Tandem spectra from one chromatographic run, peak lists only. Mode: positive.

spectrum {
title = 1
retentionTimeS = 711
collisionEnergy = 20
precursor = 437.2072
# peak_mz  abundance
93.8953  14
133.1082  29
153.8168  14
195.0796  53
216.9740  58
244.8421  14
248.9664  14
251.8166  14
261.1865  38
264.2332  20
302.1716  58
302.2099  65
305.8272  14
318.9551  14
337.0488  100
337.1616  39
359.1901  59
378.1762  52
}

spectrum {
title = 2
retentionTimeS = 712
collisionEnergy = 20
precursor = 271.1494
# peak_mz  abundance
53.0414  80
57.0415  47
67.0530  33
69.0690  86
71.0856  63
80.1421  100
81.0166  13
83.9974  13
105.8705  13
127.0523  64
128.0592  67
131.0228  61
148.0822  66
203.1389  54
221.9905  49
235.1934  40
254.2423  36
255.2066  89
}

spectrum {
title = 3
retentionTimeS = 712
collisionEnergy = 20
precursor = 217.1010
# peak_mz  abundance
44.0493  100
63.0787  18
70.9600  76
118.9765  42
150.9609  18
156.8886  64
214.7611  18
217.1034  50
}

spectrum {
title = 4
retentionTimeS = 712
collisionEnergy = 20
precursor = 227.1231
# peak_mz  abundance
60.0795  100
165.8645  16
186.8401  16
207.7957  16
}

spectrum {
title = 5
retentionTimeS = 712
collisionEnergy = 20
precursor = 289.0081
# peak_mz  abundance
57.0690  56
57.3457  8
69.0377  8
74.0298  72
77.9536  8
81.0688  45
81.9359  8
91.0553  34
129.0620  36
132.0808  68
134.8209  8
137.0602  25
147.2415  8
155.0844  39
159.1150  44
203.0634  32
209.0517  100
242.2695  21
}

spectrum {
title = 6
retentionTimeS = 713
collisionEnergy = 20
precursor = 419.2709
# peak_mz  abundance
41.0378  10
93.9440  5
104.9233  5
106.0698  20
122.9724  23
139.0377  18
147.1155  22
148.1149  26
197.0602  20
200.8571  6
217.0250  57
229.1939  11
238.2196  16
243.1678  28
267.2661  32
278.9452  11
290.0125  11
419.2737  100
}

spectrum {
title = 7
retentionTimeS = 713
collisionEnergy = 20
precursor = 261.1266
# peak_mz  abundance
42.9640  17
54.0421  98
55.0550  91
96.9915  32
97.9043  43
100.0436  17
147.9289  17
151.0788  100
152.0287  17
153.0927  55
168.9842  17
175.0699  81
175.1468  49
195.9326  17
215.9420  17
241.8362  17
}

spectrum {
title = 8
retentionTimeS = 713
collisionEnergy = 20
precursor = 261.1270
# peak_mz  abundance
55.9450  26
57.0689  32
72.9355  32
81.8989  7
98.9916  7
131.0484  45
159.9671  35
231.1296  7
232.8964  7
261.1271  100
}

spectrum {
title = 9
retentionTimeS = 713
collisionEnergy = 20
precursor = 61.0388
# peak_mz  abundance
49.8059  100
52.8366  100
53.6808  100
}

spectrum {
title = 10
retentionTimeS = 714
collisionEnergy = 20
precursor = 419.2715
# peak_mz  abundance
68.0238  17
78.9335  4
81.0677  17
98.9809  24
102.9663  13
120.0866  13
134.0210  4
145.1002  14
217.0229  33
244.1766  7
247.2428  9
261.0731  23
281.0651  23
293.2430  7
304.2091  9
334.1638  16
359.2141  13
419.2705  100
}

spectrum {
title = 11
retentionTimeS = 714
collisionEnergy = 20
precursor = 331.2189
# peak_mz  abundance
41.0390  23
93.1292  7
130.0464  49
145.0072  7
151.1616  36
191.9838  7
198.7942  7
205.1560  23
210.8289  34
219.1336  30
230.8716  18
244.1389  34
271.1498  28
284.3290  7
305.7558  7
312.1793  35
313.2644  14
331.2203  100
}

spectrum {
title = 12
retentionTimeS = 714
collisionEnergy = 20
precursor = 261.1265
# peak_mz  abundance
43.0175  100
50.9886  15
51.9394  48
89.0998  15
125.9314  71
129.9744  15
136.9498  71
143.0809  45
146.0693  50
170.9883  15
173.2110  15
185.1293  65
202.9618  68
214.9892  15
257.7775  15
}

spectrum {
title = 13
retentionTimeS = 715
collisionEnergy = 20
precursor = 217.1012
# peak_mz  abundance
43.0536  74
121.0986  100
127.8934  14
202.1190  53
217.1038  64
}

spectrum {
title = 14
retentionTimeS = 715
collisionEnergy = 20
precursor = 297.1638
# peak_mz  abundance
43.0567  50
46.0398  7
49.0589  7
55.0526  33
57.0318  33
57.0696  39
60.5163  7
73.3068  7
96.8422  7
105.0667  33
112.6899  7
115.0500  25
120.2852  7
127.7726  7
135.2191  7
193.1074  28
279.2260  17
297.1634  100
}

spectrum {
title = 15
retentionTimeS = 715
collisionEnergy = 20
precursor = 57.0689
# peak_mz  abundance
53.0104  100
54.0823  100
55.4010  100
}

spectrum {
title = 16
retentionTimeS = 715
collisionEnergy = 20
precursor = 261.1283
# peak_mz  abundance
56.9404  98
66.0309  21
72.9391  51
83.0780  21
177.0045  21
184.0896  70
207.2184  21
244.0505  100
}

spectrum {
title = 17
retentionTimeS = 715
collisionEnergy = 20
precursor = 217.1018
# peak_mz  abundance
56.9404  91
62.0270  21
114.0253  21
121.0760  21
173.0935  100
173.9249  60
}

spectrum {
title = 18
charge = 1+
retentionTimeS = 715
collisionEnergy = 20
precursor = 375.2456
# peak_mz  abundance
45.0335  4
56.0651  2
67.0534  5
88.8804  2
96.0888  8
126.0217  11
132.1014  10
138.0927  2
173.0125  2
251.0191  2
263.0530  2
294.0281  8
309.0820  7
310.3793  2
319.9159  2
375.2456  100
}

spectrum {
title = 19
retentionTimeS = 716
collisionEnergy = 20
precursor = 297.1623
# peak_mz  abundance
41.9073  16
45.0152  81
49.9080  16
60.9106  16
99.0477  100
132.0775  91
195.0887  16
219.1358  82
225.1448  56
263.1956  93
}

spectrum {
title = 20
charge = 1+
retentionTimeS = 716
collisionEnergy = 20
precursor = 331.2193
# peak_mz  abundance
43.0642  98
54.0416  98
57.0677  75
61.0385  100
108.8720  18
132.0812  80
181.0988  75
185.0398  18
185.8841  22
204.9935  18
215.1063  73
232.0720  20
295.0861  41
296.0657  53
308.9859  45
312.2763  51
314.0818  73
331.2196  59
}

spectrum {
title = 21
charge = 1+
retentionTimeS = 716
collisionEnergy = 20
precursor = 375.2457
# peak_mz  abundance
159.9707  2
160.8665  2
182.8888  2
229.1434  2
249.2095  2
250.1106  7
263.0549  7
269.2839  2
297.1058  4
297.3201  12
308.0522  4
320.8668  2
326.7040  2
331.1845  7
375.2450  100
}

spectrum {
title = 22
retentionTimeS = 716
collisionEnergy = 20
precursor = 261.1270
# peak_mz  abundance
55.9337  42
56.9409  21
63.0088  8
79.0649  8
107.0072  8
130.9766  40
134.8209  8
149.0704  38
164.8257  9
200.1966  51
216.1453  8
217.1582  34
218.0721  8
239.0534  22
243.1165  26
261.1303  100
}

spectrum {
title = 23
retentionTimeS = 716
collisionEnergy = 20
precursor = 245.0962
# peak_mz  abundance
43.0174  73
43.0538  56
44.0574  76
45.9481  12
55.0147  92
55.9805  40
57.0700  100
58.6071  12
58.8769  12
74.6722  12
76.2121  12
76.9300  12
85.6999  12
86.7420  12
95.8210  12
97.0310  12
167.1261  52
212.9870  49
}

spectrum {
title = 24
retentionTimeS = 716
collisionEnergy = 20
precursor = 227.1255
# peak_mz  abundance
58.0643  100
60.9391  66
67.9554  17
85.0957  17
101.1361  17
103.9595  17
112.0967  17
121.0656  92
123.1288  17
147.0852  17
169.0536  17
210.0315  58
}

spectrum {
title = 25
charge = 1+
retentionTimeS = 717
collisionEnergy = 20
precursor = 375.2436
# peak_mz  abundance
43.0547  16
95.9318  2
114.9840  2
126.8965  2
127.1622  2
180.8392  2
193.7781  2
208.9778  2
209.1732  2
249.1083  11
260.1316  12
278.1088  2
298.9778  13
328.8610  2
332.3383  10
367.8014  2
372.2942  2
375.2458  100
}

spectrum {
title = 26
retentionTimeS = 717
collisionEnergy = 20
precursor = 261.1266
# peak_mz  abundance
123.0591  7
131.0842  42
175.1488  36
193.1162  33
206.9967  7
226.9859  11
233.0451  7
240.2403  7
251.0041  7
252.3156  7
261.1283  100
}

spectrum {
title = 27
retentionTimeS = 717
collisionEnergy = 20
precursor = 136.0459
# peak_mz  abundance
54.4644  100
54.9690  100
103.7545  100
116.2481  100
}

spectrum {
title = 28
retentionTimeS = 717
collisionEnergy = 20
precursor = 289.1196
# peak_mz  abundance
40.6873  14
40.9222  14
41.0379  63
45.7098  14
57.0687  68
65.9799  14
69.1056  14
79.0369  14
82.2877  14
83.9254  14
96.9536  14
101.1076  14
106.0627  63
114.1546  14
129.0695  70
209.0542  100
262.2231  62
289.1187  52
}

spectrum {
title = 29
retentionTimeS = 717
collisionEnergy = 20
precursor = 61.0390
# peak_mz  abundance
44.9773  100
47.9359  28
51.4926  28
54.5689  28
}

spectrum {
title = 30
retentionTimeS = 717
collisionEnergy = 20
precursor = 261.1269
# peak_mz  abundance
52.9396  22
55.0180  28
89.9533  5
101.0065  5
154.9730  5
169.0969  24
178.0097  5
195.9700  12
245.1493  12
248.2230  5
261.1281  100
}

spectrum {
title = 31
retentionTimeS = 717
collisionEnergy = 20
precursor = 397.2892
# peak_mz  abundance
41.0388  55
43.0525  64
44.0631  66
45.0326  78
46.0643  91
61.0383  54
71.0714  38
71.0831  47
121.0650  100
134.0862  64
147.0793  46
149.0548  50
184.0701  90
208.1286  44
212.1474  65
271.1516  43
276.9336  47
378.7506  44
}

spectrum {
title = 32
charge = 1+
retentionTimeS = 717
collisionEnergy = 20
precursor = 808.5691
# peak_mz  abundance
124.9965  26
167.1378  12
170.0438  9
184.0702  100
327.1610  11
339.2831  15
340.1033  15
428.1859  10
444.3970  12
478.3159  15
542.8929  14
623.4902  28
626.5750  16
746.9695  11
749.4973  24
751.5693  11
806.5582  28
808.5657  34
}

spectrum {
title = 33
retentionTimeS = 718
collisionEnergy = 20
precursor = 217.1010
# peak_mz  abundance
56.9414  37
56.9634  48
129.0655  73
136.0186  100
157.0662  67
161.9128  15
217.1013  55
}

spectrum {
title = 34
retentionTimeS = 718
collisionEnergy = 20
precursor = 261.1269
# peak_mz  abundance
44.8636  7
55.9344  27
57.7344  7
59.0484  30
59.5445  7
62.7197  7
64.4946  7
65.0374  33
65.9875  7
72.0686  7
76.7482  7
77.4022  7
96.9348  35
133.0638  8
154.9783  18
178.0847  38
217.1567  29
261.1274  100
}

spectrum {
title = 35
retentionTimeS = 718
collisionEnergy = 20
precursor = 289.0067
# peak_mz  abundance
41.0381  78
48.8851  14
67.6319  15
81.0321  48
81.6203  14
94.8235  14
106.8024  14
115.8722  14
121.5815  14
125.9329  72
127.0028  78
132.4698  14
148.0016  14
152.9098  14
170.2492  14
173.2110  14
209.0516  100
213.1261  75
}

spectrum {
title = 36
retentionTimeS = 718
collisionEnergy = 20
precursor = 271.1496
# peak_mz  abundance
52.2170  20
59.0700  20
59.2719  20
64.9397  20
79.0512  80
81.0675  27
89.4770  20
104.4087  20
120.5784  20
132.0851  100
134.5783  20
143.4368  20
146.1018  91
159.5376  20
174.2343  20
178.0600  20
237.7910  20
243.0353  20
}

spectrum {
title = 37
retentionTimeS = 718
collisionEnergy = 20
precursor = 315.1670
# peak_mz  abundance
50.9437  14
53.0376  53
55.9453  27
63.9178  14
83.0840  71
86.0378  14
86.9133  14
95.0808  14
138.0774  62
163.8787  14
167.1200  86
170.0931  58
188.9817  14
195.1330  77
203.9193  14
243.0281  61
272.1806  62
315.1644  100
}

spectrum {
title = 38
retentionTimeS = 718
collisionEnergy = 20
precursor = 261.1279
# peak_mz  abundance
51.9742  12
55.9347  21
72.9358  12
84.9594  33
119.9958  12
132.0774  56
147.0738  12
176.1357  12
177.1253  62
188.9644  12
191.0572  12
223.1707  12
251.8365  12
261.1255  100
}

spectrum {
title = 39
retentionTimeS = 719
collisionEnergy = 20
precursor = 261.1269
# peak_mz  abundance
45.0524  100
61.9379  17
79.8888  17
148.0972  17
176.9878  17
177.9888  42
217.9561  17
255.2602  17
261.1296  73
}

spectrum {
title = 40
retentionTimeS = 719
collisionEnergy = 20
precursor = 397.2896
# peak_mz  abundance
40.8266  28
43.0072  5
45.0328  100
56.9640  26
57.0691  70
58.0714  20
61.0459  35
61.8879  12
65.4168  5
72.9976  5
107.0818  36
124.9969  28
133.0997  16
177.1081  12
184.0701  90
188.9343  8
262.2516  42
368.3860  13
}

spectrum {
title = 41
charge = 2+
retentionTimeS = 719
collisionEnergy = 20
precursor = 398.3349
# peak_mz  abundance
42.0409  18
43.0540  100
45.0329  64
55.0561  15
57.0688  13
57.0759  23
61.0396  15
71.0844  15
73.0282  16
121.0623  22
184.0714  52
185.0736  18
235.1274  20
262.2491  56
291.2318  19
335.2502  12
337.1010  18
504.3229  12
}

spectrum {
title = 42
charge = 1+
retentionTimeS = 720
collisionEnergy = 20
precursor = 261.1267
# peak_mz  abundance
82.8947  22
89.0019  22
100.9433  25
116.8895  22
147.1538  22
149.0080  43
203.1121  90
229.9126  22
237.9725  100
261.1299  80
}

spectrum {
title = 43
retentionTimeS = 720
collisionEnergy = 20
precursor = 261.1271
# peak_mz  abundance
53.9737  12
56.9415  55
143.0872  78
196.9945  12
231.1655  12
242.7414  12
261.1237  100
}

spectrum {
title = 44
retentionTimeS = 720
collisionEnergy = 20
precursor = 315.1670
# peak_mz  abundance
43.0538  100
44.1840  13
45.0322  65
45.0450  48
47.6968  13
59.0485  72
72.2716  13
74.0082  13
77.3718  13
91.8926  13
126.9531  13
127.0738  57
140.1303  62
168.8820  14
188.1034  80
234.1209  36
271.1758  58
296.2968  38
}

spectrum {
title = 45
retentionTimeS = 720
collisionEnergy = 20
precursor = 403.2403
# peak_mz  abundance
56.9641  66
71.0847  54
106.0209  10
141.0168  67
147.9901  10
189.0102  45
231.0296  31
240.0893  10
251.1262  10
289.8682  10
323.1461  35
324.2258  10
360.2110  39
387.1230  30
396.9317  10
403.2400  100
}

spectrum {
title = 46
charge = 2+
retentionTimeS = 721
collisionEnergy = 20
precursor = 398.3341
# peak_mz  abundance
43.0538  39
45.0335  68
57.0687  100
61.0429  47
73.0282  15
77.0373  26
105.0671  21
107.0475  31
121.0636  22
124.9976  46
133.0565  17
170.1217  25
184.0721  30
185.0739  28
264.2657  42
265.2751  23
271.1489  30
300.1612  26
}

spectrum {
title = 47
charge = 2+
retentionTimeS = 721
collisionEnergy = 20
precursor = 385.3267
# peak_mz  abundance
43.0528  91
53.0010  61
57.0685  70
113.0758  72
116.9304  53
145.0985  49
148.0011  59
153.0648  51
184.0693  100
199.1509  68
253.2150  34
262.2638  26
264.2628  80
265.1776  65
279.2113  49
309.1763  64
368.3836  20
387.2223  28
}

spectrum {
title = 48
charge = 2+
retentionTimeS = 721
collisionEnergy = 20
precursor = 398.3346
# peak_mz  abundance
45.0327  100
46.0651  16
54.9840  20
58.0729  18
61.0383  20
69.0327  17
85.0985  15
121.0626  21
134.0884  16
135.1150  19
147.1138  23
184.0689  31
199.0181  17
257.2276  18
264.2644  19
300.1539  15
318.1661  16
319.1876  17
}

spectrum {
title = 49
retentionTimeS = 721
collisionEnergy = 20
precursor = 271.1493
# peak_mz  abundance
43.0541  27
43.5625  17
43.9604  58
45.0323  35
49.3510  17
54.2095  17
55.3145  17
55.9333  100
57.8783  21
62.4014  17
70.0720  71
71.6183  17
108.0359  67
115.0531  75
120.4694  85
167.0185  79
202.9536  60
254.2440  100
}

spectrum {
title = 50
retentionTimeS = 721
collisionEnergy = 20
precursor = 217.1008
# peak_mz  abundance
52.9738  18
53.0378  100
54.9477  90
55.9337  74
57.9412  64
72.9396  46
73.0715  18
}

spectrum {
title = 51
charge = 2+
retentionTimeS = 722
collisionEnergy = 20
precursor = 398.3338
# peak_mz  abundance
43.0535  27
45.0320  54
46.0642  37
55.0544  30
57.0693  100
58.0407  31
60.0793  28
61.0383  77
67.0529  32
71.0845  41
72.0875  44
89.0598  35
115.0870  27
165.1207  48
184.0701  56
247.2046  51
318.1609  39
321.2217  40
}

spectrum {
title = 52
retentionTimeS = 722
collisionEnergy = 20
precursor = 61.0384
# peak_mz  abundance
48.5406  100
}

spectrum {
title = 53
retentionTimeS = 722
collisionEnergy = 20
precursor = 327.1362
# peak_mz  abundance
42.2336  8
43.0175  37
45.0356  100
57.0686  30
62.0595  32
63.4725  8
69.8418  8
70.0639  40
95.0815  12
115.0533  33
147.0434  50
155.0844  58
159.1364  55
167.0686  36
208.0614  39
237.3622  49
281.1336  18
327.1360  23
}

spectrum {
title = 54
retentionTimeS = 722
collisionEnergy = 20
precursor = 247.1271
# peak_mz  abundance
53.0837  100
91.9228  100
107.8445  100
126.1080  100
193.2184  100
}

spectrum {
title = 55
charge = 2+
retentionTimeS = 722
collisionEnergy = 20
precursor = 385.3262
# peak_mz  abundance
43.0542  85
43.4267  14
45.0325  62
48.2541  14
57.0690  56
60.0795  100
61.6229  27
82.0627  56
142.9668  65
160.0584  65
184.0702  77
184.1069  82
195.1170  36
196.9176  35
240.0406  15
264.2668  77
281.1496  61
283.2589  73
}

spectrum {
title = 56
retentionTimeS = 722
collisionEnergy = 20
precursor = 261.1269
# peak_mz  abundance
102.8854  10
131.0753  41
231.7417  10
241.1572  10
242.8002  10
250.9593  10
261.1245  100
}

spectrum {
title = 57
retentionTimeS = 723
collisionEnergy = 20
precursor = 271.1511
# peak_mz  abundance
53.0372  59
71.0834  100
76.0229  24
97.8735  24
112.0069  24
121.0653  76
162.1889  24
168.8412  24
196.0954  24
234.1550  24
}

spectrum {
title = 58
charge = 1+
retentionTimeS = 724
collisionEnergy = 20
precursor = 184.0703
# peak_mz  abundance
80.0124  15
121.0587  15
155.0809  100
164.8903  15
177.8084  15
}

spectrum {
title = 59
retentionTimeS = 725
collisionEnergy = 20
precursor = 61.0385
# peak_mz  abundance
59.1014  100
}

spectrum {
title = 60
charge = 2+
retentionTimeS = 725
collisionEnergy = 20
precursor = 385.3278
# peak_mz  abundance
41.6464  17
52.5810  8
59.8554  8
85.1015  50
98.0660  50
143.0008  36
147.1153  71
184.0711  100
185.0759  27
203.0702  25
211.1467  34
225.1546  42
250.0987  28
262.2509  37
282.2026  22
282.2218  13
306.0223  41
667.4530  31
}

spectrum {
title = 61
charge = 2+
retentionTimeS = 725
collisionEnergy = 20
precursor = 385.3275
# peak_mz  abundance
45.0324  73
46.4181  13
56.8659  13
57.8013  13
159.1152  63
163.1093  40
178.9984  67
246.9940  39
255.1693  49
263.2523  51
264.2638  100
269.1619  57
340.3527  43
341.3560  60
341.8470  16
354.1999  55
387.2092  55
434.3190  67
}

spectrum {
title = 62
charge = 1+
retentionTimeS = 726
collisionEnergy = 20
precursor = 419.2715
# peak_mz  abundance
55.0542  41
57.0308  20
143.0606  4
184.0688  19
208.9214  16
216.9197  15
217.0331  13
231.1105  4
285.0709  16
290.8967  4
299.7612  4
307.0025  14
340.1485  19
340.2518  7
375.0956  4
404.9885  4
419.2704  100
}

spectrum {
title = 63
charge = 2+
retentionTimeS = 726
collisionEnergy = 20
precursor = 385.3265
# peak_mz  abundance
42.6021  10
45.0334  57
53.0371  87
56.0488  62
57.0690  61
85.0276  51
87.6408  18
95.0852  85
118.9183  53
119.4970  13
184.0726  100
234.1191  43
265.2632  66
273.9252  57
279.0353  34
288.0403  56
322.1777  34
387.0457  22
}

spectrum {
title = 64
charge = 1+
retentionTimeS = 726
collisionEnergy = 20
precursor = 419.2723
# peak_mz  abundance
111.0787  23
116.0888  5
130.0174  5
145.9644  33
177.0924  5
184.0721  21
244.1363  20
247.0682  19
265.2467  14
291.2854  26
293.1339  23
337.1703  17
357.2165  35
358.4331  5
359.1325  29
361.4209  5
379.1734  5
419.2712  100
}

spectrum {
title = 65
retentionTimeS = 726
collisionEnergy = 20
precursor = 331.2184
# peak_mz  abundance
43.0534  100
99.0322  17
107.0169  17
129.0634  57
181.0018  91
205.1192  93
243.7612  17
245.8854  63
296.3423  17
310.3211  17
331.2143  35
}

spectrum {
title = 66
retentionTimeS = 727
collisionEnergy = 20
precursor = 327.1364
# peak_mz  abundance
43.0578  43
43.1269  5
45.0327  100
57.0690  24
61.5304  5
66.2354  5
74.1164  5
79.6641  5
81.4500  5
102.6305  5
129.5161  5
133.0841  24
199.0176  34
207.0626  22
228.4269  7
263.2004  12
274.8264  5
282.1364  23
}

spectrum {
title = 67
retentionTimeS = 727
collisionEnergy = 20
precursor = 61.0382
# peak_mz  abundance
45.9396  100
}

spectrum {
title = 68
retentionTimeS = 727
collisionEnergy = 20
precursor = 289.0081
# peak_mz  abundance
41.5581  19
45.7204  19
53.8560  19
56.9635  56
57.9337  85
66.4479  19
116.0444  100
119.6242  19
120.1336  19
120.2214  19
146.5253  19
162.0608  19
170.8673  98
170.9760  46
203.4662  19
242.7218  19
264.1400  19
284.6842  19
}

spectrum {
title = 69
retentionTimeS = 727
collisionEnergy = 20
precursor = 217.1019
# peak_mz  abundance
43.9316  16
56.9415  100
100.9671  77
133.9466  74
139.8900  16
143.0845  47
}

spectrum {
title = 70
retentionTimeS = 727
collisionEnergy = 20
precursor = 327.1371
# peak_mz  abundance
43.0173  56
45.0325  100
45.4042  13
71.0899  96
80.9063  13
88.0084  13
89.0595  39
89.5246  13
93.9212  13
104.5758  13
119.9545  13
130.0464  34
145.0483  52
173.1287  52
205.0526  75
263.9765  38
268.9512  51
327.1360  48
}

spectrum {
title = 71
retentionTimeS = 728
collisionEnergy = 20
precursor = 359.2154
# peak_mz  abundance
57.0687  100
95.1299  12
122.8952  12
129.0586  56
131.0839  47
137.1303  43
144.9936  70
224.8267  12
251.9064  53
304.1419  26
329.1346  12
}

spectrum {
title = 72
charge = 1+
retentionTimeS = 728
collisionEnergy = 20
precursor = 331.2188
# peak_mz  abundance
57.0685  100
70.0127  18
91.0490  54
123.1164  60
127.0665  18
151.8715  92
178.1210  70
188.7743  18
209.0941  60
218.7457  18
228.1239  18
265.1577  18
331.2179  74
}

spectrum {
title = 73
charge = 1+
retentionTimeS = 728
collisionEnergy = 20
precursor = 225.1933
# peak_mz  abundance
43.0166  79
43.0248  79
65.0943  16
100.1084  76
159.0773  83
191.8053  16
225.1907  100
}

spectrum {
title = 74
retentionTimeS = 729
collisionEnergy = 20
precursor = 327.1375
# peak_mz  abundance
43.0533  67
44.0838  13
45.0320  100
60.0623  13
83.8016  13
92.4993  13
97.5985  13
131.0466  50
132.9694  47
142.4597  13
159.7283  13
175.4730  13
179.1354  13
188.5174  13
221.2775  13
257.1318  44
273.1799  29
327.1418  39
}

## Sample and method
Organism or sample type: Homo sapiens
Mass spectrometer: Bruker TIMS tof MS
Run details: extract: FASP filtrate; material: urine; factor: Metabolite peak Area; chromatography: Reversed phase; Bruker Intensity Solo 1.8 C18-2 (2.1 × 100 mm 1.8 μm 90 Å); sample source: Urine
Dataset: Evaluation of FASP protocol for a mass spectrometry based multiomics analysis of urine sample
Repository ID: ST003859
